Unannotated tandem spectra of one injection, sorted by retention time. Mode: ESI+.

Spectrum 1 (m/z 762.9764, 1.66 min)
strong (>30%): 762.9769
medium (5-30%): 616.1779
weak (<5%): 760.5269 544.3389 534.2889 528.8165 518.3254 515.3082 502.3361 497.3425 496.3290 478.3268 184.0724 104.1087

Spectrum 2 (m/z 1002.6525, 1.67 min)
strong (>30%): 1002.6525
medium (5-30%): 544.3380 534.2945 518.3199 496.3378
weak (<5%): 991.6990 991.6631 674.2344 616.1752 535.2950 523.3613 522.3576 519.3201 459.2538

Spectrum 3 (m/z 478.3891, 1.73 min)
strong (>30%): 478.3832 461.3673 88.1139
medium (5-30%): 461.1139 443.3472 425.3466 415.3478 337.2661 147.1200 102.1287
weak (<5%): 443.3236 425.3236 319.2594 209.1369

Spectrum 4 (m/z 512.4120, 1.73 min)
strong (>30%): 512.4145 495.3952
medium (5-30%): 477.3919 459.3846 441.3738 327.2008 186.0776 185.0768 184.0732 133.0865
weak (<5%): 494.3464 301.2738 177.1089 89.0618

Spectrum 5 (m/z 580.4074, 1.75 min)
strong (>30%): 522.3554
medium (5-30%): 580.4091 504.3445 184.0735
weak (<5%): 104.1076

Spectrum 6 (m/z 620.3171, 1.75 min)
strong (>30%): 620.3232
medium (5-30%): 560.3032 504.2816 184.0737
weak (<5%): 618.3428 533.3433 522.3526 521.4264 501.2298 457.2008 445.2027 321.2108 162.9461 104.1077

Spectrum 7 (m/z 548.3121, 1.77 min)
strong (>30%): 548.3105
medium (5-30%): 489.2370 184.0732
weak (<5%): 530.3602 490.3351 488.3260 407.3185 327.2900 324.2830 323.2750 162.9542 124.9980 104.1066 86.0956

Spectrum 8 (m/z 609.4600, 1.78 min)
strong (>30%): 522.3546
medium (5-30%): 609.4649 184.0726
weak (<5%): 592.4659 574.4531 551.3552 510.3567 504.3452

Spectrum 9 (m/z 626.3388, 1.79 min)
strong (>30%): 626.3370 544.3372 485.2634
medium (5-30%): 609.4730 591.4625 573.4503 566.3189 463.2198 346.0220 295.2256 293.2109
weak (<5%): 555.4396 415.3532 104.1072

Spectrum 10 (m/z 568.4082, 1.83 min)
strong (>30%): 510.3546
medium (5-30%): 568.4060 492.3448 184.0733

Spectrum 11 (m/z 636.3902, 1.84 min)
strong (>30%): 636.3893
medium (5-30%): 184.0731
weak (<5%): 619.4578 591.4659 549.3547 510.3553

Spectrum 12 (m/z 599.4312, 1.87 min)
strong (>30%): 599.4365 319.1947
weak (<5%): 512.3598 59.0626

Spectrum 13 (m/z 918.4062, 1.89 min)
strong (>30%): 918.3966 638.1577
medium (5-30%): 594.1673 510.3556
weak (<5%): 656.1710 532.3350 521.1406

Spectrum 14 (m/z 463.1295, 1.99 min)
strong (>30%): 355.0694 297.0846 281.0517 223.0628 207.0339
medium (5-30%): 463.1360 446.1357 371.1031 341.0175 267.0021 248.9880 149.0464
weak (<5%): 445.1278 429.0827

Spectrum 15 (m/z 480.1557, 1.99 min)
strong (>30%): 463.1326 371.1036 355.0719 297.0829 281.0522 223.0641 207.0318
medium (5-30%): 480.1575 445.1232 429.0893 341.0179 267.0001 265.0210 149.0452

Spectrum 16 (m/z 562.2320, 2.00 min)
strong (>30%): 545.4279 100.1134
medium (5-30%): 527.4057 517.3991 491.3882 119.0880 88.1145 83.0858
weak (<5%): 544.3937 282.1703 223.0653 184.0784 88.0724

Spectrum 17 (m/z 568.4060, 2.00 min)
strong (>30%): 510.3551
medium (5-30%): 568.4092 492.3436 184.0730
weak (<5%): 104.1080

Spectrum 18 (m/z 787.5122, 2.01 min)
strong (>30%): 533.3447 532.3413 257.3091 256.3005
medium (5-30%): 769.4612 729.4619 728.4102 727.4985 727.4045 532.3184 510.3491 473.2615 379.2906 184.0758

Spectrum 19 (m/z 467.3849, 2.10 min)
strong (>30%): 467.3847
medium (5-30%): 450.3661 432.3557 414.3450 404.3613 280.2357 59.0636
weak (<5%): 449.3638 431.3490 396.3352 390.3443 285.0464 283.0481 279.2320

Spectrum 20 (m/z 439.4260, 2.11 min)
strong (>30%): 439.4202 422.3551 319.1951 88.1138
medium (5-30%): 421.3630 421.3346 404.3300 403.3608 379.2171 352.3341 335.1932 240.1525 239.1456 133.0868

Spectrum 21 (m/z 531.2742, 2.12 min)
strong (>30%): 531.2737 119.0868
medium (5-30%): 472.2884 307.1165 133.0651
weak (<5%): 513.3379 513.3121 495.3376 472.3214 471.2998 411.1786 397.2106 342.3102 263.1238

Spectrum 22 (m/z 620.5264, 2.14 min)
strong (>30%): 184.0734
medium (5-30%): 603.4482 603.3998 602.4730 584.4857 575.4528 567.4294 562.3132 560.3738 557.4527 521.4148 279.2291 100.1125 88.1139

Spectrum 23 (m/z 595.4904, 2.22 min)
strong (>30%): 595.4869 577.4787 559.4733
medium (5-30%): 578.4891 560.4728 541.4666 535.3051 523.4508 435.3471 405.3723 391.3577 316.2022 279.2296
weak (<5%): 463.3739

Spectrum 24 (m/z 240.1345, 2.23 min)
strong (>30%): 240.1356 127.0855
medium (5-30%): 223.1219 156.0785 85.0406
weak (<5%): 223.1567 205.1036 198.1645 198.1228 198.0901 157.0917 155.1164 149.0225 114.0284

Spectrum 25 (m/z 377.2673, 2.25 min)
strong (>30%): 377.2664
medium (5-30%): 295.1924 256.9630
weak (<5%): 336.2088 335.1850 317.1949 317.1766 317.0177 316.9962 313.2003 294.1571 256.9939 235.1211 95.0864

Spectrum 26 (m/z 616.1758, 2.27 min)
strong (>30%): 616.1756
medium (5-30%): 557.1613
weak (<5%): 581.5104 498.1489 338.2349 337.2404

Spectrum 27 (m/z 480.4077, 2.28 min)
strong (>30%): 480.4076 463.3717 463.1341 445.3674 427.3545 417.3720 355.0706 297.0875 281.0518 223.0630
medium (5-30%): 445.1249 403.3426 371.1075 207.0319

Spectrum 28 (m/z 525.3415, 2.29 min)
strong (>30%): 507.3634 185.0763 184.0731
medium (5-30%): 342.3082 124.9995 105.1107 104.1081
weak (<5%): 523.6995 448.2914 341.3061 258.1105 166.0622 86.0978

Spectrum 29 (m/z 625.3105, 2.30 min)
strong (>30%): 625.3140 524.3674
medium (5-30%): 563.3224 526.3782 525.3700 506.3612 184.0714 104.1083
weak (<5%): 590.4478 565.3349 525.4000 507.3046 341.2981

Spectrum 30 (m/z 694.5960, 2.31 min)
strong (>30%): 694.5947
medium (5-30%): 634.4366 579.5303 100.1117
weak (<5%): 636.4208 634.4005 634.3556 633.4547 595.5063 577.4796 524.3718 307.2651 279.2289 184.0747

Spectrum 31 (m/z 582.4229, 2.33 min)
strong (>30%): 524.3709
medium (5-30%): 582.4230 506.3608 184.0736
weak (<5%): 104.1079

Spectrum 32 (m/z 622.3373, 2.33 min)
strong (>30%): 622.3381
medium (5-30%): 562.3210 506.2881 184.0725
weak (<5%): 587.4671 546.3452 524.3621 503.2416 459.2164 447.2174 323.2288 236.9804 162.9457 104.1064

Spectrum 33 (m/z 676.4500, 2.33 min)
strong (>30%): 676.4507 616.1761
medium (5-30%): 184.0726
weak (<5%): 557.1657

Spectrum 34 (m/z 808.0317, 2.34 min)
strong (>30%): 546.3523
medium (5-30%): 808.0292 487.2776

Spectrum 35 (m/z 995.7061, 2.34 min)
strong (>30%): 995.7181 547.3536 546.3543
medium (5-30%): 524.3677 487.2758
weak (<5%): 992.5035 935.6273 805.0399 525.3878 488.2879

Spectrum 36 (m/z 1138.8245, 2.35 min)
strong (>30%): 1138.8165 546.3523
weak (<5%): 562.3265 547.3570 524.3644 487.2769

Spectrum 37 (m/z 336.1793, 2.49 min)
strong (>30%): 334.1736 319.2886 319.2718 253.1624 223.1413 149.0237
medium (5-30%): 334.1907 295.1958 294.1866 211.1440 151.0993 150.0219 126.0200 84.0821

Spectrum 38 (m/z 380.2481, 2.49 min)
strong (>30%): 380.2485 321.2104
medium (5-30%): 363.3139 363.2986 339.1836 322.2191 279.0940 264.2668 195.1240
weak (<5%): 251.0489 185.0042 177.1123 133.0878 102.1269

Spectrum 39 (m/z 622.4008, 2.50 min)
strong (>30%): 622.4073
medium (5-30%): 184.0731
weak (<5%): 587.4544 577.4934 562.3892 562.3165 562.1946 559.4631 523.4434 506.2845 459.2131 399.3359 100.1131 86.0974

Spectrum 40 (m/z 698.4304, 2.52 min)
strong (>30%): 698.4363
medium (5-30%): 639.3676 638.3038 638.1575 594.1703 582.2445 515.3692
weak (<5%): 638.2213 637.3291 637.2997 635.4212 521.1321 393.0946 184.0754

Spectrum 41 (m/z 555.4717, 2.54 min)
strong (>30%): 555.4688
medium (5-30%): 537.4146 497.2798 495.3206 495.2216 59.0618
weak (<5%): 538.4010 519.3316 497.3477 497.2563 495.3473 495.1682 287.2534 227.1755

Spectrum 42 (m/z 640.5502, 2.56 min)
strong (>30%): 640.5479
medium (5-30%): 577.4758 559.4698 279.2323
weak (<5%): 638.4988 605.5087 595.4902 541.4546 435.3419 405.3712 391.3596 315.2485 297.2447 261.2204

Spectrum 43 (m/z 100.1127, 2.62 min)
strong (>30%): 100.1142 83.0872 55.0575
weak (<5%): 53.0426

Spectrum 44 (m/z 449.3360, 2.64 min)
strong (>30%): 431.3405 413.3461 403.3622 348.2392 59.0623
medium (5-30%): 431.3685 414.2949 413.3237 389.2390 366.2215 366.1846 362.2117 282.0483 177.1275

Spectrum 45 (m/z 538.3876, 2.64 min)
strong (>30%): 538.3832
medium (5-30%): 521.4145 520.3718 503.4127 184.0731
weak (<5%): 497.2768 485.4051 467.3952 443.3781 349.3040 283.0308 251.1943 104.1046 88.1123

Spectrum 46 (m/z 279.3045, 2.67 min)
strong (>30%): 201.0456 159.0330 158.9960 149.0236 98.9760
medium (5-30%): 219.0904 219.0532 219.0186 205.0867 121.0292 88.1139
weak (<5%): 220.1025 173.0502 95.0876

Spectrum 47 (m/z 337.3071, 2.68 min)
strong (>30%): 337.3046
medium (5-30%): 279.0880 254.1562 236.1439
weak (<5%): 319.3210 295.2110 295.1760 238.1559 216.9420 194.0866 166.0978 140.0486 127.0887 59.0626

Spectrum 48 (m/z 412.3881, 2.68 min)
strong (>30%): 412.3937 100.1129
medium (5-30%): 395.3684 395.3517 377.3397 325.2881 325.2711 325.2067 325.1838 88.1135 83.0887 59.0620
weak (<5%): 395.2852 208.1765

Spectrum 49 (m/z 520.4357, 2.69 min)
strong (>30%): 503.4106 239.1604
medium (5-30%): 503.3069 502.3163 485.3963 467.3825 403.3358 304.2364 303.2277 279.2293 251.2008 240.1658 223.1704 184.0726

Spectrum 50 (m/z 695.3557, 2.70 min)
strong (>30%): 695.3575 635.4514 580.5347
medium (5-30%): 659.4216 635.4139 635.3828 635.1917 617.1899 355.2122 100.1146 59.0648
weak (<5%): 659.3892 637.4112 633.4293

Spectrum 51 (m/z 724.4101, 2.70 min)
strong (>30%): 724.4045
medium (5-30%): 665.3765 661.4492 661.4350 639.4503 639.3397 577.2415 88.1122
weak (<5%): 706.4579 184.0765

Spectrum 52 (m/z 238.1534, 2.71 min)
strong (>30%): 238.1569
medium (5-30%): 196.9184 196.1502 196.1314 196.1055 155.0737 127.0857 112.0505 88.1137 84.0828
weak (<5%): 159.0294 154.0612 137.0375 136.9309

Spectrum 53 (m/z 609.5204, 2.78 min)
strong (>30%): 592.4612 489.3260 184.0731
medium (5-30%): 592.4881 574.5018 574.4516 549.3455 547.3729 546.4490 294.2239 280.2192 279.2397 210.1631 59.0631

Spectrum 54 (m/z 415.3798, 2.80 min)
strong (>30%): 398.3406 366.3144 317.2585 295.1940 281.2471 184.0724 119.0838 88.1151
medium (5-30%): 398.3116 398.2483 380.3833 109.0987 103.1310 89.1169

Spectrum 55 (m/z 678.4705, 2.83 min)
strong (>30%): 678.4659
medium (5-30%): 618.1841 184.0740
weak (<5%): 661.5233 642.4816 642.3752 640.4508 618.4576 618.4050 617.1780 615.4062 559.1738 100.1126 88.1127

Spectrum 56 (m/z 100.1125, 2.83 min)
strong (>30%): 100.1139 83.0873 55.0576
weak (<5%): 59.0704 58.0683 53.0417

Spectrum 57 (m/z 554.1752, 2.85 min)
strong (>30%): 371.1013 355.0702 223.0637
medium (5-30%): 554.1762 537.1489 519.1383 297.0828 281.0520 266.9995 207.0326
weak (<5%): 445.1196 429.0899 341.0186 73.0486

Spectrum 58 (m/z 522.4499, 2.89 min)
strong (>30%): 522.4465 505.4255 487.4121 469.4044
medium (5-30%): 504.4064 504.3393 381.3248 333.2735 319.2641 184.0742 104.1079
weak (<5%): 349.3212 189.1676 88.1120

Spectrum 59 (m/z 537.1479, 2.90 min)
strong (>30%): 371.1000 355.0712
medium (5-30%): 537.1534 477.2607 417.2463 297.0823 281.0482 266.9971 223.0639 207.0326
weak (<5%): 519.1768 519.1375 73.0462

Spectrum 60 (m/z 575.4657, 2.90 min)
strong (>30%): 575.4591 557.4562
medium (5-30%): 539.4545 433.3218
weak (<5%): 539.4363 521.4451 521.4293 515.3424 475.3777 461.3591 389.3431 387.3713 279.2253 191.1670

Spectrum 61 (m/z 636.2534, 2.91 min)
strong (>30%): 636.2519
medium (5-30%): 541.0452 525.0112 463.0016 100.1124
weak (<5%): 601.0840 576.0958 573.4857 446.9626 384.9491 356.2133 355.2158 184.0743 83.0873

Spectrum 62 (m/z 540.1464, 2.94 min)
strong (>30%): 523.1021 505.4254 505.0862 469.4014 400.9819 373.0971 358.0636 281.0499
medium (5-30%): 523.4304 489.0730 487.4154 374.1063 357.0616 223.0670

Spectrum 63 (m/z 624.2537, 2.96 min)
strong (>30%): 624.2470 88.1125
medium (5-30%): 564.3448 561.4847 431.3978 88.0772
weak (<5%): 607.4293 606.4800 589.4804 589.1534 571.4671 561.3751 525.4596 279.2405

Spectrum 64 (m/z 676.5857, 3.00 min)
strong (>30%): 676.5882 616.1798
medium (5-30%): 616.4423 577.4924 557.1561 184.0776 100.1125
weak (<5%): 617.4572 617.1862 616.4149 557.1775 516.3289

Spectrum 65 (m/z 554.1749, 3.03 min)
strong (>30%): 371.1013 355.0697
medium (5-30%): 554.1744 537.1486 519.1395 297.0829 281.0514 266.9990 223.0630 207.0325
weak (<5%): 445.1177 429.0900 341.0203 73.0490

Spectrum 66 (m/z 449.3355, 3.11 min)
strong (>30%): 389.2604 367.2810
medium (5-30%): 315.2246 104.9937 59.0628
weak (<5%): 405.2694 372.0995

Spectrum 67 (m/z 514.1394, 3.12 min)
strong (>30%): 514.1353 419.0626 403.0336 341.0193 135.0620
medium (5-30%): 497.1229 497.0997 479.1028 465.0429 386.9965 324.9852 197.0771 153.0896
weak (<5%): 421.0457

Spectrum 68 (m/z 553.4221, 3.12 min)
strong (>30%): 553.4156
medium (5-30%): 517.4542 499.4507 184.0728
weak (<5%): 535.4535 517.4777 493.3488 493.2713 389.2892 209.0745 185.0732 101.1091 100.1158 59.0642

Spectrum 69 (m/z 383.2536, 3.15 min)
strong (>30%): 383.2533 323.2247
weak (<5%): 324.2303 309.2073

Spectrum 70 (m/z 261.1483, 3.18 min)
strong (>30%): 201.0921 141.0054 140.0025 98.9773
medium (5-30%): 244.1971 227.1717 226.1848 220.1069 219.0910 178.0594 160.0004 159.0325 142.0852 99.9807

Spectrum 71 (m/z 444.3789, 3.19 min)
strong (>30%): 444.3803 59.0633
medium (5-30%): 324.2307 100.1131
weak (<5%): 427.3777 399.2517 384.2579 323.2269 310.2130 309.2111

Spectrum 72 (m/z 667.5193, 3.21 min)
strong (>30%): 667.5159
medium (5-30%): 607.4981 323.2243 309.2097
weak (<5%): 607.4187 568.4813 563.2543 383.2432 367.2919 353.2376 323.2516

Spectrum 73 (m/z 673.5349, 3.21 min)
strong (>30%): 673.5334 329.2436
medium (5-30%): 613.5051 389.2611 367.2819
weak (<5%): 615.4505 613.4883 574.3815

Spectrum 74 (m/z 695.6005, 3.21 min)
strong (>30%): 695.5983 351.3071
medium (5-30%): 635.4520 580.5376 350.3048
weak (<5%): 635.4114 635.3847

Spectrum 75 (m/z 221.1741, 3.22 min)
strong (>30%): 203.1111 161.0916 143.0582
medium (5-30%): 179.0544 175.1505 161.0324 160.9975 151.0625 101.0082 100.9808 98.9748 81.0662

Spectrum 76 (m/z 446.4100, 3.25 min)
strong (>30%): 411.3776 309.2186 281.2451 59.0629
medium (5-30%): 429.3938 429.3730 429.3416 428.3705 405.2380 375.3260 263.2365 165.0952 60.0823 60.0657

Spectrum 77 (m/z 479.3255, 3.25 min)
strong (>30%): 479.3234 88.1127
medium (5-30%): 461.3773 443.3686 89.1164 59.0626
weak (<5%): 176.0732 164.0696 140.0717 88.0791

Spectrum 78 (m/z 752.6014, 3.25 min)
strong (>30%): 408.3092 184.0716
medium (5-30%): 692.3835 367.1616 362.2963 266.1653 250.1780 222.1792 221.1791 221.1709
weak (<5%): 391.2765 266.1801 249.1588 236.1596

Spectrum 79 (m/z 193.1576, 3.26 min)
strong (>30%): 175.1449 151.0564 95.0849
medium (5-30%): 165.1012

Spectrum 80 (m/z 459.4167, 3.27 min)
strong (>30%): 459.4164 74.0982
medium (5-30%): 399.2554 399.2454 376.1601 282.2492 88.1106
weak (<5%): 442.3479 415.3186 399.3061 69.0484

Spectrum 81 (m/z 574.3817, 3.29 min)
strong (>30%): 574.3807 557.4577 515.3113
medium (5-30%): 539.4449 279.2331 277.2126
weak (<5%): 539.0527 521.4485 521.4213 479.0354 473.3619 462.9850 384.9545 104.1064

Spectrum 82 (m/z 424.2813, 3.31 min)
strong (>30%): 424.2835 239.1471 237.1477
medium (5-30%): 407.3413 406.3348 364.2188 337.2179 325.2831 323.2339 195.1183 133.0863 102.1250 89.0624
weak (<5%): 177.1129

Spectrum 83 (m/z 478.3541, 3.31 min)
strong (>30%): 88.1137
medium (5-30%): 460.3790 442.3668
weak (<5%): 414.3734 88.0766

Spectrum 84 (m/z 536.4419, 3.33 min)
strong (>30%): 536.4413 478.3882
medium (5-30%): 460.3760
weak (<5%): 519.4370 442.3874 442.3650 414.3688 281.0527 176.0744 140.0690 59.0636

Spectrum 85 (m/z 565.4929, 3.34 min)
strong (>30%): 565.4932 478.3882
medium (5-30%): 460.3784 442.3626 88.1122
weak (<5%): 547.4984 505.3135 414.3725 140.0714

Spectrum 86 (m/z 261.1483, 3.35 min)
strong (>30%): 160.0349 139.9993 98.9754
medium (5-30%): 219.1180 201.0601 178.0578 174.1071 160.0061 159.0299 158.9894 141.0455 141.0082 107.0854 99.9802

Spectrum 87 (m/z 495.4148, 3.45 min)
strong (>30%): 495.4172 413.2654
weak (<5%): 478.3961 418.3683 417.3816 301.1388 102.1263 59.0627

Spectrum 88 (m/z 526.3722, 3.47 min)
strong (>30%): 526.3752 431.0679 415.0362 326.9653
medium (5-30%): 491.1023
weak (<5%): 509.3454 509.1102 419.0651 403.0353 341.0150 223.0625 207.0322 181.1229 73.0486

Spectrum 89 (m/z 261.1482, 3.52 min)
strong (>30%): 140.0015 99.9793 98.9754
medium (5-30%): 244.1489 220.1074 220.0908 201.0658 201.0243 178.0619 160.0354 159.9987 159.0342 158.9974 141.0055

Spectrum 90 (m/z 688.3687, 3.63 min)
strong (>30%): 688.3688 671.3399 551.2842
medium (5-30%): 653.1229 625.4205 549.2717 511.2359 503.3073 431.2317 285.1706 184.0720 105.0701
weak (<5%): 431.2082 133.0841

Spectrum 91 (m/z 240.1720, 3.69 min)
strong (>30%): 240.1706 127.0860 85.0422
medium (5-30%): 198.1220 198.0882 197.0870 195.1352 180.9762 153.1014 139.0848 139.0212 127.0483
weak (<5%): 223.1271 164.0781

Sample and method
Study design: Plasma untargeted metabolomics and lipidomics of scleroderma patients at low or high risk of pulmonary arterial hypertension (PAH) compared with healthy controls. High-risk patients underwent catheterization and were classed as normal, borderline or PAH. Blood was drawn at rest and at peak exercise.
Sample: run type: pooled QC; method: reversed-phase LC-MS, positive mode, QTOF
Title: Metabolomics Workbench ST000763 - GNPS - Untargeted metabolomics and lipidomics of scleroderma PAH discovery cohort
